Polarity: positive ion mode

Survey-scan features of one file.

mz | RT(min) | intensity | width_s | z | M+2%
637.650 | 17.43 | 5.9e1 | 3 | - | -
702.669 | 17.43 | 5.7e1 | 5 | 1 | -
534.491 | 17.43 | 3.8e1 | 4 | - | -
512.524 | 17.43 | 3.0e1 | 4 | - | -
1221.754 | 17.44 | 8.6e1 | 4 | - | -
805.473 | 17.44 | 7.3e1 | 3 | - | -
706.686 | 17.44 | 6.2e1 | 4 | - | -
617.564 | 17.44 | 6.0e1 | 7 | - | -
665.356 | 17.44 | 5.4e1 | 3 | - | -
581.576 | 17.44 | 4.8e1 | 4 | - | -
536.509 | 17.44 | 4.7e1 | 4 | - | -
835.485 | 17.44 | 3.6e1 | 2 | - | -
863.616 | 17.44 | 3.4e1 | 3 | - | -
693.421 | 17.45 | 8.2e1 | 3 | - | -
807.581 | 17.45 | 7.8e1 | 3 | - | -
552.552 | 17.45 | 7.7e1 | 3 | - | -
609.610 | 17.45 | 7.5e1 | 21 | - | -
1001.469 | 17.45 | 7.0e1 | 4 | 1 | -
705.389 | 17.45 | 6.5e1 | 2 | - | -
1575.044 | 17.45 | 6.5e1 | 2 | - | -
759.400 | 17.45 | 6.0e1 | 4 | - | -
933.502 | 17.45 | 5.4e1 | 5 | - | -
551.523 | 17.45 | 4.7e1 | 5 | - | -
830.612 | 17.45 | 4.1e1 | 4 | - | -
510.505 | 17.45 | 4.0e1 | 4 | - | -
570.480 | 17.45 | 3.7e1 | 3 | - | -
828.510 | 17.45 | 3.5e1 | 2 | - | -
541.552 | 17.45 | 3.5e1 | 11 | - | -
215.127 | 17.45 | 2.3e1 | 4 | - | -
666.371 | 17.45 | 2.0e1 | 3 | - | -
607.590 | 17.45 | 6.8e1 | 6 | - | -
844.605 | 17.45 | 5.5e1 | 5 | - | -
443.340 | 17.45 | 3.0e1 | 4 | - | -
656.607 | 17.46 | 5.1e1 | 5 | - | -
533.478 | 17.46 | 3.5e1 | 6 | - | -
539.534 | 17.46 | 3.4e1 | 12 | - | -
733.731 | 17.46 | 3.0e1 | 6 | - | -
528.548 | 17.46 | 2.9e1 | 10 | - | -
523.501 | 17.46 | 2.8e1 | 8 | - | -
695.723 | 17.46 | 2.3e1 | 5 | - | -
603.553 | 17.47 | 6.5e1 | 6 | - | -
524.512 | 17.47 | 6.3e1 | 11 | - | -
673.637 | 17.47 | 5.2e1 | 6 | - | -
716.691 | 17.47 | 4.9e1 | 9 | - | -
549.506 | 17.47 | 3.8e1 | 5 | - | -
667.695 | 17.47 | 3.7e1 | 7 | - | -
559.501 | 17.48 | 3.5e1 | 6 | - | -
509.483 | 17.48 | 2.3e1 | 8 | - | -
788.749 | 17.48 | 2.0e1 | 4 | - | -
564.544 | 17.49 | 7.7e1 | 7 | - | -
674.657 | 17.49 | 7.3e1 | 4 | - | -
722.706 | 17.49 | 5.9e1 | 4 | - | -
158.963 | 17.49 | 5.4e1 | 3 | - | -
563.527 | 17.49 | 5.0e1 | 14 | - | -
599.523 | 17.49 | 4.4e1 | 9 | - | -
585.504 | 17.49 | 3.8e1 | 5 | - | -
961.582 | 17.49 | 3.6e1 | 9 | - | -
537.514 | 17.49 | 3.4e1 | 8 | - | -
498.500 | 17.49 | 2.8e1 | 8 | - | -
672.629 | 17.50 | 8.4e1 | 12 | - | -
552.543 | 17.50 | 7.6e1 | 10 | 1 | -
554.567 | 17.50 | 7.5e1 | 8 | - | -
688.663 | 17.50 | 7.4e1 | 4 | - | -
630.589 | 17.50 | 7.2e1 | 6 | - | -
619.590 | 17.50 | 6.5e1 | 11 | - | -
589.541 | 17.50 | 5.7e1 | 20 | - | -
629.575 | 17.50 | 5.1e1 | 5 | - | -
655.591 | 17.50 | 4.7e1 | 4 | - | -
362.926 | 17.50 | 3.9e1 | 3 | - | -
510.498 | 17.50 | 3.8e1 | 3 | - | -
641.582 | 17.50 | 3.5e1 | 3 | - | -
535.494 | 17.50 | 3.2e1 | 12 | - | -
487.376 | 17.50 | 2.8e1 | 3 | - | -
635.629 | 17.50 | 6.7e1 | 5 | - | -
649.635 | 17.50 | 6.6e1 | 9 | - | -
706.703 | 17.50 | 6.5e1 | 4 | - | -
536.517 | 17.50 | 6.3e1 | 9 | - | -
588.543 | 17.50 | 5.8e1 | 11 | - | -
548.517 | 17.50 | 5.5e1 | 22 | - | -
413.272 | 17.50 | 4.6e1 | 13 | - | -
572.510 | 17.50 | 3.7e1 | 8 | - | -
304.970 | 17.50 | 3.3e1 | 6 | - | -
492.444 | 17.50 | 2.8e1 | 5 | - | -
419.320 | 17.50 | 2.7e1 | 7 | - | -
960.583 | 17.50 | 2.3e1 | 3 | - | -
518.470 | 17.50 | 2.3e1 | 8 | - | -
676.662 | 17.51 | 8.4e1 | 20 | - | -
688.653 | 17.51 | 7.2e1 | 3 | - | -
430.911 | 17.51 | 6.8e1 | 6 | - | -
708.699 | 17.51 | 6.3e1 | 5 | - | -
673.624 | 17.51 | 6.0e1 | 4 | - | -
659.621 | 17.51 | 5.7e1 | 6 | - | -
684.629 | 17.51 | 5.1e1 | 13 | - | -
642.588 | 17.51 | 5.0e1 | 4 | - | -
718.696 | 17.51 | 4.9e1 | 3 | - | -
512.513 | 17.51 | 3.6e1 | 3 | - | -
513.410 | 17.51 | 2.6e1 | 3 | - | -
514.542 | 17.51 | 2.6e1 | 9 | - | -
550.532 | 17.52 | 7.8e1 | 26 | - | -
538.533 | 17.52 | 7.2e1 | 14 | - | -
